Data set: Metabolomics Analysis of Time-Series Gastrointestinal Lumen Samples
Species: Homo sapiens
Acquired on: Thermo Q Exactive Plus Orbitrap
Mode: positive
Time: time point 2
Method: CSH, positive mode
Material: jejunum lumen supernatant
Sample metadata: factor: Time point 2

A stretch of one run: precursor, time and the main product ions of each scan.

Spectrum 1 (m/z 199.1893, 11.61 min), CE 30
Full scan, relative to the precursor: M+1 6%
strong (>30%): 199.189
weak (<5%): 100.076 74.097

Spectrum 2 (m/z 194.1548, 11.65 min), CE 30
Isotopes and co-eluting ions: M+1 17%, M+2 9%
strong (>30%): 194.155
weak (<5%): 135.045

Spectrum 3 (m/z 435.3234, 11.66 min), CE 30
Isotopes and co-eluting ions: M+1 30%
strong (>30%): 202.535 194.966 187.679 85.830

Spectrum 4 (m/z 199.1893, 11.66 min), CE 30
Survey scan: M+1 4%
strong (>30%): 199.189
weak (<5%): 74.097 100.076 111.117

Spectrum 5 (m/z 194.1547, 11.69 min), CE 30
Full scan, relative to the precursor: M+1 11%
strong (>30%): 194.155
weak (<5%): 135.045 98.060

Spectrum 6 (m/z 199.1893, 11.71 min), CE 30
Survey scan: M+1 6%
strong (>30%): 199.189
weak (<5%): 74.097 111.117 83.086

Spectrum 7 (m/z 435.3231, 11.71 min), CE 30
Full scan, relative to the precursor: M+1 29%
strong (>30%): 116.201 142.389 350.747 246.649 421.496 79.337 97.629 91.713

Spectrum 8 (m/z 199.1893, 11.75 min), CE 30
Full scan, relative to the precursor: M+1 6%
strong (>30%): 199.189
weak (<5%): 74.097

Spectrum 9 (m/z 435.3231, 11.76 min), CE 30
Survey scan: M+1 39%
strong (>30%): 83.046 118.990 314.105 408.501

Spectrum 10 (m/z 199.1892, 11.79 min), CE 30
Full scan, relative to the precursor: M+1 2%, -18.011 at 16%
strong (>30%): 199.189
weak (<5%): 74.097 84.089

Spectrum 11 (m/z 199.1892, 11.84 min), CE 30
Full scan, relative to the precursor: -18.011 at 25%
strong (>30%): 199.189
weak (<5%): 74.096

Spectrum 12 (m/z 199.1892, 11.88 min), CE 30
strong (>30%): 199.189
weak (<5%): 74.097 111.117

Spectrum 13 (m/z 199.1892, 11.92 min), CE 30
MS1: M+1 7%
strong (>30%): 199.189
weak (<5%): 74.097 83.086 111.118

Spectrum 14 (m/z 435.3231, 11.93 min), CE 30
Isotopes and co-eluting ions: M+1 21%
strong (>30%): 199.334 199.352 364.138 148.982 165.607 84.243

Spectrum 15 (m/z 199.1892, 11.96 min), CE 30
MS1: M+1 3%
strong (>30%): 199.189
weak (<5%): 74.097 111.117

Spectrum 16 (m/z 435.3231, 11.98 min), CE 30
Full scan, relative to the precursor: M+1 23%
strong (>30%): 198.069
medium (5-30%): 130.039 74.359

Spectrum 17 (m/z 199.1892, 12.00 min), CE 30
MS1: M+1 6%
strong (>30%): 199.189
weak (<5%): 74.097 83.086

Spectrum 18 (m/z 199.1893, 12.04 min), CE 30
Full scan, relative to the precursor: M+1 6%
strong (>30%): 199.189
weak (<5%): 74.097 83.086 111.117

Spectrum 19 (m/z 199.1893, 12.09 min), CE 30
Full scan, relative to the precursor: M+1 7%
strong (>30%): 199.189
weak (<5%): 74.097 111.117

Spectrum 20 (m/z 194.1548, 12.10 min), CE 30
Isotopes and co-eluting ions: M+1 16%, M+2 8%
strong (>30%): 194.155
weak (<5%): 98.060

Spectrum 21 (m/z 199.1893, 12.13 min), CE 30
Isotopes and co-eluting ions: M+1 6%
strong (>30%): 199.189
weak (<5%): 74.097

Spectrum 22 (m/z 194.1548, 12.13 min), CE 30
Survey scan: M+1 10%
strong (>30%): 194.155
weak (<5%): 98.060

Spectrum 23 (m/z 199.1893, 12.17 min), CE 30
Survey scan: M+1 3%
strong (>30%): 199.189
weak (<5%): 74.097 111.118

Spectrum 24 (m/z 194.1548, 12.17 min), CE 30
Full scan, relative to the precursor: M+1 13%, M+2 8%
strong (>30%): 194.155
weak (<5%): 98.060

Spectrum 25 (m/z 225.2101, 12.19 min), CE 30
strong (>30%): 102.128
medium (5-30%): 88.112 100.112

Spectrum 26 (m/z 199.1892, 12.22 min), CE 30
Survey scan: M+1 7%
strong (>30%): 199.189
weak (<5%): 74.097 111.117

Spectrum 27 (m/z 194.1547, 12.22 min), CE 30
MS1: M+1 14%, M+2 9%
strong (>30%): 194.155
weak (<5%): 98.060

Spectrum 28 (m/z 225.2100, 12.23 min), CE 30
strong (>30%): 102.128
medium (5-30%): 88.112 100.112

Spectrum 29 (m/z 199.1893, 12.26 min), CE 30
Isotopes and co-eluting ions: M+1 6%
strong (>30%): 199.189
weak (<5%): 74.097 80.948 100.076

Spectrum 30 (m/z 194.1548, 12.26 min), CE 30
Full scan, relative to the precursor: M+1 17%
strong (>30%): 194.155
weak (<5%): 98.061

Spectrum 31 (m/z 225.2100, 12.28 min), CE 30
strong (>30%): 102.128
medium (5-30%): 88.112
weak (<5%): 100.112

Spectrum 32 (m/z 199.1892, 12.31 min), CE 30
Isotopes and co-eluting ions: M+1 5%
strong (>30%): 199.189
weak (<5%): 111.117 83.086 74.097 80.948

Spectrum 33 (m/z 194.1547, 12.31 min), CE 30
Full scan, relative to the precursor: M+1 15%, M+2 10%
strong (>30%): 194.155
weak (<5%): 98.060

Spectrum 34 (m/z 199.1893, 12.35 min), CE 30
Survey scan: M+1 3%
strong (>30%): 199.189
weak (<5%): 74.097 83.086 80.948

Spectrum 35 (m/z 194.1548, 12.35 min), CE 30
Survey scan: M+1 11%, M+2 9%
strong (>30%): 194.155
weak (<5%): 98.060

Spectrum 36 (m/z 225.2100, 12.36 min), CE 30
strong (>30%): 102.128
medium (5-30%): 88.112 100.112

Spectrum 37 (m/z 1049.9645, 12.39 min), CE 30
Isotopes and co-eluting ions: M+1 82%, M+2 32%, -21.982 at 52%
strong (>30%): 1049.964
medium (5-30%): 637.629 681.619
weak (<5%): 304.178

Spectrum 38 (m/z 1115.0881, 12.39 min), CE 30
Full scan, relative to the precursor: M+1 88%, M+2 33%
strong (>30%): 88.112

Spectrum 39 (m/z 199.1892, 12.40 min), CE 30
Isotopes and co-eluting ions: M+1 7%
strong (>30%): 199.189
weak (<5%): 74.097 83.086

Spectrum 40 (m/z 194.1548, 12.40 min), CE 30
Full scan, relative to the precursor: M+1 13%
strong (>30%): 194.155
weak (<5%): 98.060

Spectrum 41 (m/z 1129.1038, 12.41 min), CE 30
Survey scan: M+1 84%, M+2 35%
strong (>30%): 102.128
medium (5-30%): 85.102

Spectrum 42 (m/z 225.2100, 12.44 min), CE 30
strong (>30%): 102.128
medium (5-30%): 88.112 100.112

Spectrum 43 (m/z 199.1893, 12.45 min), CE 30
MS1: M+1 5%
strong (>30%): 199.189
weak (<5%): 74.097 111.117 83.086

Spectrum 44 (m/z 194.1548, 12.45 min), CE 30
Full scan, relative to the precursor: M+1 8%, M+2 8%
strong (>30%): 194.155
weak (<5%): 98.060

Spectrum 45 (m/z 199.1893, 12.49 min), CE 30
strong (>30%): 199.189
weak (<5%): 74.097 111.117 83.086

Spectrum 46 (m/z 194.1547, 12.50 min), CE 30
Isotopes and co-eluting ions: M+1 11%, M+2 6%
strong (>30%): 194.155
weak (<5%): 98.060

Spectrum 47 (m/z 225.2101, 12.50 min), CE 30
strong (>30%): 102.128
medium (5-30%): 88.112

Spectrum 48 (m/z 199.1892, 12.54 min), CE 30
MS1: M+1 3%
strong (>30%): 199.189
weak (<5%): 74.097 100.076 111.117

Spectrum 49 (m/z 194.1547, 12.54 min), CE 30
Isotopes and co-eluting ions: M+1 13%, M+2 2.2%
strong (>30%): 194.155
weak (<5%): 194.010 194.112

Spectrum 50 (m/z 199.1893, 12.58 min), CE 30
strong (>30%): 199.189
weak (<5%): 74.097 100.076

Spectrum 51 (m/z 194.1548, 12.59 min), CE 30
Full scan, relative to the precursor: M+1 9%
strong (>30%): 194.155
weak (<5%): 98.060

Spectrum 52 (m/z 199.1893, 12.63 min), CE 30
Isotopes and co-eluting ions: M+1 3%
strong (>30%): 199.189
weak (<5%): 74.097 111.117 83.086 84.089

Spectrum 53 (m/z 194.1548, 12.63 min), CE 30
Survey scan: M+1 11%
strong (>30%): 194.155
weak (<5%): 98.060

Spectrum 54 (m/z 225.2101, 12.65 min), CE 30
strong (>30%): 102.128
medium (5-30%): 88.112

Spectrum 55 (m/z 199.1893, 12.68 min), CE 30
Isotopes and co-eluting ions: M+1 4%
strong (>30%): 199.189
weak (<5%): 74.096

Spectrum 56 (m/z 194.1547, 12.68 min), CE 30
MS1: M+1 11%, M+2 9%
strong (>30%): 194.155
weak (<5%): 98.060

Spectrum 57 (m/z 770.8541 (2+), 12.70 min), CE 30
strong (>30%): 226.952 158.965 362.928
medium (5-30%): 430.915 90.977
weak (<5%): 294.940

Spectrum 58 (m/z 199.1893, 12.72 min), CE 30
strong (>30%): 199.189
weak (<5%): 74.097 83.086 100.076

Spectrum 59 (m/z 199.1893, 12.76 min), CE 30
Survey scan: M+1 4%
strong (>30%): 199.189
weak (<5%): 74.097

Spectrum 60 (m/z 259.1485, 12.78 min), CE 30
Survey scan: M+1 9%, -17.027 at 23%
strong (>30%): 259.152 175.070 128.313 102.766 76.732 129.780

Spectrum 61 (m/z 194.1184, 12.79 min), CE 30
strong (>30%): 194.120 135.045
medium (5-30%): 98.060

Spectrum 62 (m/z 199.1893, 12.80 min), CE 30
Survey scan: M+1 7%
strong (>30%): 199.189
weak (<5%): 74.097

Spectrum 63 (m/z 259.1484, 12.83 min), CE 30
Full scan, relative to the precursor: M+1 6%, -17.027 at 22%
strong (>30%): 159.529 189.642 177.681

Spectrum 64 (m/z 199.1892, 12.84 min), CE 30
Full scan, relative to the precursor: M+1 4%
strong (>30%): 199.189
weak (<5%): 74.097

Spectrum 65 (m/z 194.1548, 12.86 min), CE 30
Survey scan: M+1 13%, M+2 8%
strong (>30%): 194.155
medium (5-30%): 135.044
weak (<5%): 98.060

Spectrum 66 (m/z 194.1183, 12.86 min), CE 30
strong (>30%): 194.120 135.045

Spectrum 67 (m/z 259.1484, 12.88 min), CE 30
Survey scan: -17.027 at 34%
strong (>30%): 138.874 79.966

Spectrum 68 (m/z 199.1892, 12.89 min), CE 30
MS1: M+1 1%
strong (>30%): 199.189
weak (<5%): 74.097

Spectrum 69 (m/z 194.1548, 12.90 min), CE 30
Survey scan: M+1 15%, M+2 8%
strong (>30%): 194.155
medium (5-30%): 135.045
weak (<5%): 98.060

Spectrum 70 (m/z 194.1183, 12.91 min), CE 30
strong (>30%): 194.120 135.044
medium (5-30%): 98.060

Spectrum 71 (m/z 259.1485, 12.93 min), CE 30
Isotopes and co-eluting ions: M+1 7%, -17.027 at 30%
strong (>30%): 202.514 71.390 207.073 101.045 104.382

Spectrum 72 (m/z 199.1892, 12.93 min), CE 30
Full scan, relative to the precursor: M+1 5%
strong (>30%): 199.189
weak (<5%): 74.097 100.075

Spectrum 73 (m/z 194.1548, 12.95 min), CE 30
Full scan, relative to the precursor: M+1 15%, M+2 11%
strong (>30%): 194.155
medium (5-30%): 135.044
weak (<5%): 98.060

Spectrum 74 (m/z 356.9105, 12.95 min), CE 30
strong (>30%): 90.977 220.935 288.923
medium (5-30%): 328.865
